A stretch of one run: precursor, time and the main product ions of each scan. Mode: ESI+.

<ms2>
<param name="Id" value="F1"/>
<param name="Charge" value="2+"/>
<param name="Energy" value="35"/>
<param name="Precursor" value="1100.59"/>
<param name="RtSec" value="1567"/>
<m_z>968.73</m_z>
<relInt>100</relInt>
</ms2>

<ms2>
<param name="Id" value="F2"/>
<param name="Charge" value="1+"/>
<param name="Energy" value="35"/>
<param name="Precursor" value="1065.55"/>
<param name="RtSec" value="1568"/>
<m_z>399.29 413.29 415.82 416.65 417.31 435.23 543.42 559.23 560.28 561.18 578.43 579.37 741.04 758.70 866.78 883.34 902.97 903.61 948.87 1048.15</m_z>
<relInt>10 8 2 6 100 27 3 3 1 9 3 49 28 1 6 2 11 3 4 5</relInt>
</ms2>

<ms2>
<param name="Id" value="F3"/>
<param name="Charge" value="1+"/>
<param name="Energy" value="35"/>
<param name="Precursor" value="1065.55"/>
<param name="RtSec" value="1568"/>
<m_z>324.84 381.34 399.19 400.19 415.05 417.26 418.27 435.07 436.25 543.34 544.28 561.46 562.34 579.16 580.19 580.86 704.63 706.27 723.29 724.21 741.20 742.28 885.22 886.28 902.19 903.36 904.30 1030.20</m_z>
<relInt>5 2 10 5 1 100 69 8 5 2 2 3 3 75 68 1 1 2 2 2 25 32 2 2 2 13 17 2</relInt>
</ms2>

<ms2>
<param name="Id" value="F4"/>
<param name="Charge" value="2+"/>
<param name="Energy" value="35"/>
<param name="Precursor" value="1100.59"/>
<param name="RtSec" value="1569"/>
<m_z>332.40 597.67 931.53 1995.84</m_z>
<relInt>28 50 51 100</relInt>
</ms2>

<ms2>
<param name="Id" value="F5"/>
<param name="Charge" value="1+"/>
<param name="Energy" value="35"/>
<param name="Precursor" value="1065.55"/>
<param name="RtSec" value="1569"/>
<m_z>306.45 326.82 382.04 400.26 401.18 404.66 417.36 418.37 419.33 429.66 436.28 447.58 545.47 579.21 580.33 581.15 676.07 725.43 741.41 742.56 743.32 821.88 902.51 903.40 904.08 905.34 946.66 1028.73</m_z>
<relInt>4 4 5 22 11 10 73 100 32 10 9 3 6 42 56 53 4 11 3 43 49 4 6 9 20 41 6 4</relInt>
</ms2>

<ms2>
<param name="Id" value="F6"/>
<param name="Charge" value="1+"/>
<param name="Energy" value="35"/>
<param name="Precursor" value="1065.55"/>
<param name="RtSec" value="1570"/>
<m_z>363.23 381.14 399.34 415.29 417.18 434.64 435.39 486.35 525.17 543.43 561.52 579.25 675.26 705.46 723.07 741.17 849.23 885.09 902.86 903.50 918.27 933.84 1029.18 1037.16 1046.02</m_z>
<relInt>4 4 8 7 100 10 11 3 1 7 1 62 1 1 3 28 4 14 9 10 2 7 7 2 2</relInt>
</ms2>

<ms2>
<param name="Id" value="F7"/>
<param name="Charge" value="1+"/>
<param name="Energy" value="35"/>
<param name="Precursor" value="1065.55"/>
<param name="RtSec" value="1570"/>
<m_z>324.88 326.07 399.12 400.19 413.37 417.25 418.19 435.08 436.27 525.51 543.30 544.43 561.21 562.20 579.26 580.23 597.26 705.17 706.20 724.29 741.17 742.21 885.30 886.19 903.00 904.15 1030.21</m_z>
<relInt>5 1 8 6 1 100 64 7 6 1 3 3 3 1 78 66 1 2 2 2 29 28 2 3 9 19 3</relInt>
</ms2>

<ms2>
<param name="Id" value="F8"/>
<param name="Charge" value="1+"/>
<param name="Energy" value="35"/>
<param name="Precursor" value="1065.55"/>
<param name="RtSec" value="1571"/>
<m_z>324.90 399.24 400.30 416.59 417.25 418.30 419.43 435.26 436.22 526.41 562.26 577.21 579.20 580.26 581.22 705.05 724.40 741.20 742.10 886.00 888.34 902.13 902.96 904.01 905.04 1018.82 1030.45 1048.50</m_z>
<relInt>4 7 7 4 79 82 3 8 6 2 2 2 63 100 4 3 4 12 52 3 2 5 2 30 2 2 2 3</relInt>
</ms2>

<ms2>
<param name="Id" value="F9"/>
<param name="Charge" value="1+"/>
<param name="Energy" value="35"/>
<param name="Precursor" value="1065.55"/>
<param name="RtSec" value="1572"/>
<m_z>324.74 355.04 381.30 399.27 410.09 414.80 415.46 417.18 435.20 446.44 513.08 525.05 543.20 560.78 578.50 579.14 597.27 705.78 741.14 780.98 885.08 903.19 904.58 994.87 1018.03 1029.33 1046.30 1047.35</m_z>
<relInt>2 1 2 3 6 10 6 100 21 7 3 3 2 4 4 100 1 3 14 3 16 11 3 3 3 3 7 10</relInt>
</ms2>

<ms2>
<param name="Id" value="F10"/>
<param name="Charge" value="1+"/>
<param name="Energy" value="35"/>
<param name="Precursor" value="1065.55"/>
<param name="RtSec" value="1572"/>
<m_z>324.83 382.23 399.07 400.13 415.31 417.17 418.32 435.30 436.24 526.29 543.14 544.39 561.24 562.28 579.23 580.30 597.32 705.31 706.16 724.22 741.22 742.12 885.29 886.26 902.49 903.40 904.31 1029.50</m_z>
<relInt>3 1 7 6 1 100 76 9 4 1 3 3 3 3 82 68 1 2 2 3 24 28 2 3 3 16 13 1</relInt>
</ms2>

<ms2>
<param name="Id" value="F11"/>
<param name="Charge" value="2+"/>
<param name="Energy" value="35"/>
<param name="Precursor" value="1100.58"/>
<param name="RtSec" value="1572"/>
<m_z>485.56 490.09 934.62 987.56 1068.47 1558.32</m_z>
<relInt>15 25 37 100 83 68</relInt>
</ms2>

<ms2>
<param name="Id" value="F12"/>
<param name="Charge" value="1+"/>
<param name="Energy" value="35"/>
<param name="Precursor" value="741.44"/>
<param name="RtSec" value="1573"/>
<m_z>255.20 273.23 399.21 417.32 435.25 561.24 579.15 705.47 723.26</m_z>
<relInt>7 8 1 3 25 1 100 2 2</relInt>
</ms2>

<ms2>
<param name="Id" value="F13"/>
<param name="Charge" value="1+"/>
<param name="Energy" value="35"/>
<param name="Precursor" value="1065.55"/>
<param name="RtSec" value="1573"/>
<m_z>324.58 325.19 343.41 399.31 415.25 417.21 434.97 525.31 543.16 561.44 578.76 579.41 597.46 657.40 687.55 741.09 772.85 867.69 876.53 881.30 885.29 899.56 902.47 903.32 932.52 933.37 1046.51 1047.78</m_z>
<relInt>3 2 1 12 2 100 12 2 2 2 11 71 2 1 2 31 2 2 1 2 3 1 3 18 2 1 2 4</relInt>
</ms2>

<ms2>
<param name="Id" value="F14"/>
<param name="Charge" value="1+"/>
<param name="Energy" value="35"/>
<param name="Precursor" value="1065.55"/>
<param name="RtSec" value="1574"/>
<m_z>324.92 399.29 400.25 417.21 418.32 435.21 436.26 525.39 543.29 544.37 561.19 562.35 579.18 580.20 597.15 705.24 706.34 723.41 724.40 740.70 741.41 742.26 885.62 886.37 901.74 903.16 904.27 1030.00</m_z>
<relInt>4 9 4 100 75 6 5 2 3 1 3 3 71 66 2 2 2 2 2 3 28 26 1 5 1 12 17 2</relInt>
</ms2>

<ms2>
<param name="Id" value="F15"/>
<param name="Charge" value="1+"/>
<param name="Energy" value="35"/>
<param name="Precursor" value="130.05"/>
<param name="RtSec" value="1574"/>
<m_z>83.76 101.88 111.93 112.91 129.78</m_z>
<relInt>31 1 1 1 100</relInt>
</ms2>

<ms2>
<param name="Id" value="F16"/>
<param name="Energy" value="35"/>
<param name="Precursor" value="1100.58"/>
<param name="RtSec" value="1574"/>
<m_z>351.72 390.16 621.28 890.61 894.50</m_z>
<relInt>63 74 100 70 20</relInt>
</ms2>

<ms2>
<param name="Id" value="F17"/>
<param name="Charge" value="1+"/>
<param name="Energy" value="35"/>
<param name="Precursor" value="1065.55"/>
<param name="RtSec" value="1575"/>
<m_z>325.07 399.34 416.47 417.21 428.30 435.27 447.54 486.82 579.23 597.14 609.55 636.96 678.59 741.21 850.32 857.80 871.30 881.51 903.22 932.48 948.79 1017.64 1018.62 1028.45 1029.56 1046.60 1047.53 1048.49</m_z>
<relInt>2 6 9 100 4 17 7 5 97 4 2 3 3 39 2 14 2 6 26 2 2 3 4 6 6 10 16 8</relInt>
</ms2>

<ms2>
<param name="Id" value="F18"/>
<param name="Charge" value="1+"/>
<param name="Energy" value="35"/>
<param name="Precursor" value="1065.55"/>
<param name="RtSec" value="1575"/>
<m_z>324.71 381.38 399.21 400.21 417.23 418.26 435.26 436.24 495.15 543.35 561.05 579.14 580.25 687.25 705.31 723.30 741.17 742.33 885.19 903.20 904.23 1029.10 1047.31</m_z>
<relInt>4 1 11 1 100 20 8 1 1 2 2 93 23 1 2 1 37 9 6 19 4 2 4</relInt>
</ms2>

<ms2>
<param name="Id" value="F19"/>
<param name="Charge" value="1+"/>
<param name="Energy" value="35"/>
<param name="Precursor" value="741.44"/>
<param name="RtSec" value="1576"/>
<m_z>255.18 273.11 399.24 417.27 435.22 579.19 705.28 723.34</m_z>
<relInt>8 6 2 3 23 100 2 2</relInt>
</ms2>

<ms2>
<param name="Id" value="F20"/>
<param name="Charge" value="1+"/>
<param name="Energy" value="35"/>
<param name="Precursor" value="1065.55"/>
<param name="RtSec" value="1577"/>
<m_z>307.42 322.98 324.35 399.25 408.64 413.17 417.25 435.29 452.35 483.60 525.39 543.16 561.30 579.15 579.77 590.61 609.55 686.91 705.41 722.93 741.14 885.29 887.40 903.00 1017.44 1046.56 1047.63 1048.41</m_z>
<relInt>1 1 3 4 1 3 100 10 1 1 1 3 3 91 2 2 2 1 2 5 35 7 2 17 3 5 8 5</relInt>
</ms2>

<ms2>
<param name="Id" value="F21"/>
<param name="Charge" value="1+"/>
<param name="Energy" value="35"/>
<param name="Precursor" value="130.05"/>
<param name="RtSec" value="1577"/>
<m_z>83.80 111.94 112.94 129.78</m_z>
<relInt>31 1 1 100</relInt>
</ms2>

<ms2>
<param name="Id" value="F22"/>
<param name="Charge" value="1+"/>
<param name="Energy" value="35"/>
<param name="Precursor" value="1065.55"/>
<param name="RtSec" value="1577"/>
<m_z>324.88 399.20 400.23 417.24 418.18 435.06 436.12 525.39 543.37 544.35 560.28 561.19 562.30 579.23 580.19 706.03 723.55 740.37 741.18 742.30 884.95 886.20 902.43 903.24 904.06 1030.37 1047.44 1048.51</m_z>
<relInt>4 10 3 100 52 9 3 1 2 2 1 3 3 74 54 1 3 2 26 26 1 2 5 9 16 1 4 1</relInt>
</ms2>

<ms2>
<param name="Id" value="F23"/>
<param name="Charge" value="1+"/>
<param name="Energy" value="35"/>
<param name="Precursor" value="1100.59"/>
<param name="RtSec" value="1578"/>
<m_z>561.22 656.66 716.33 798.27 802.69 971.56 1046.33 1083.41</m_z>
<relInt>59 55 69 42 100 28 63 61</relInt>
</ms2>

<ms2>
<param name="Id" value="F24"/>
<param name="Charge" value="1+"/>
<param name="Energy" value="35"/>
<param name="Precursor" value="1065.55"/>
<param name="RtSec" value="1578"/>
<m_z>324.80 335.39 381.45 398.45 399.27 417.37 435.37 448.34 461.04 487.07 513.44 561.70 572.56 579.14 655.63 741.15 748.70 884.84 903.25 949.04 977.22 1017.63 1018.68 1027.58 1029.68 1037.41 1046.45 1047.46</m_z>
<relInt>5 4 2 6 9 55 5 5 8 4 3 7 4 100 3 33 3 8 18 5 2 14 3 3 3 3 17 42</relInt>
</ms2>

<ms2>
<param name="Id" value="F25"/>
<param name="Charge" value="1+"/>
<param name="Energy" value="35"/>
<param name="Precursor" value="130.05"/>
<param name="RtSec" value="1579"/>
<m_z>83.76 101.87 111.87 129.80</m_z>
<relInt>30 1 1 100</relInt>
</ms2>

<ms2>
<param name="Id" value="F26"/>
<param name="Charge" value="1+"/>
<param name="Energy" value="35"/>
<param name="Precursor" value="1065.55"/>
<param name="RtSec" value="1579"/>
<m_z>324.80 381.34 399.37 400.35 417.18 418.25 435.18 436.19 525.30 543.62 560.97 579.17 580.28 705.21 741.25 742.32 885.31 901.29 902.52 903.22 904.31 1047.51 1048.68</m_z>
<relInt>4 1 7 2 100 15 7 1 1 2 3 76 15 1 26 4 2 2 3 11 3 3 1</relInt>
</ms2>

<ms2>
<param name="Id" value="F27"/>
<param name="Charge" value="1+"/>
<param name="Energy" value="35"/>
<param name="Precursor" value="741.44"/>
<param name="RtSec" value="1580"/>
<m_z>255.16 273.17 399.25 417.30 435.15 561.42 579.21 705.36 723.30</m_z>
<relInt>7 7 1 3 23 1 100 2 2</relInt>
</ms2>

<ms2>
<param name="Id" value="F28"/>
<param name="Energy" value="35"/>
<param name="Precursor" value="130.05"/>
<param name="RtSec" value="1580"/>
<m_z>83.77 101.89 111.87 129.87</m_z>
<relInt>31 1 1 100</relInt>
</ms2>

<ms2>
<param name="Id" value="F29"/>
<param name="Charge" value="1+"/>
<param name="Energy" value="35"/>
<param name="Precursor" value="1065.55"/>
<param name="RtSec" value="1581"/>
<m_z>325.06 381.13 399.36 417.18 428.54 446.37 451.14 487.12 524.97 543.49 579.30 591.38 608.43 609.47 687.42 723.60 737.17 741.17 781.38 835.32 881.46 902.35 903.20 933.56 1017.50 1038.02 1046.75 1047.59</m_z>
<relInt>4 3 10 80 5 3 4 6 5 9 100 4 9 4 4 9 3 57 2 6 6 6 11 4 11 8 19 31</relInt>
</ms2>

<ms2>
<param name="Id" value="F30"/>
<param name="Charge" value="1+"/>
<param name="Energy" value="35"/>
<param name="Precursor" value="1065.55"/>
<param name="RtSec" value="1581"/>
<m_z>324.82 381.16 399.25 400.30 415.84 417.18 418.29 435.21 543.29 561.22 579.11 580.25 603.15 669.39 723.11 741.14 742.17 881.67 885.19 901.14 902.60 903.25 903.86 948.36 994.50 1037.52 1047.30 1047.96</m_z>
<relInt>5 2 8 1 2 100 12 8 3 5 95 11 2 2 3 38 4 1 3 1 2 17 5 1 2 1 5 2</relInt>
</ms2>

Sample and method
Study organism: Solanum lycopersicum
Mass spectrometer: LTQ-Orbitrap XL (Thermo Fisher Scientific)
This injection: organism: Solanum lycopersicum; isolate: KTP001; tissue: fruit; dev stage: stage 4 fruit
Study: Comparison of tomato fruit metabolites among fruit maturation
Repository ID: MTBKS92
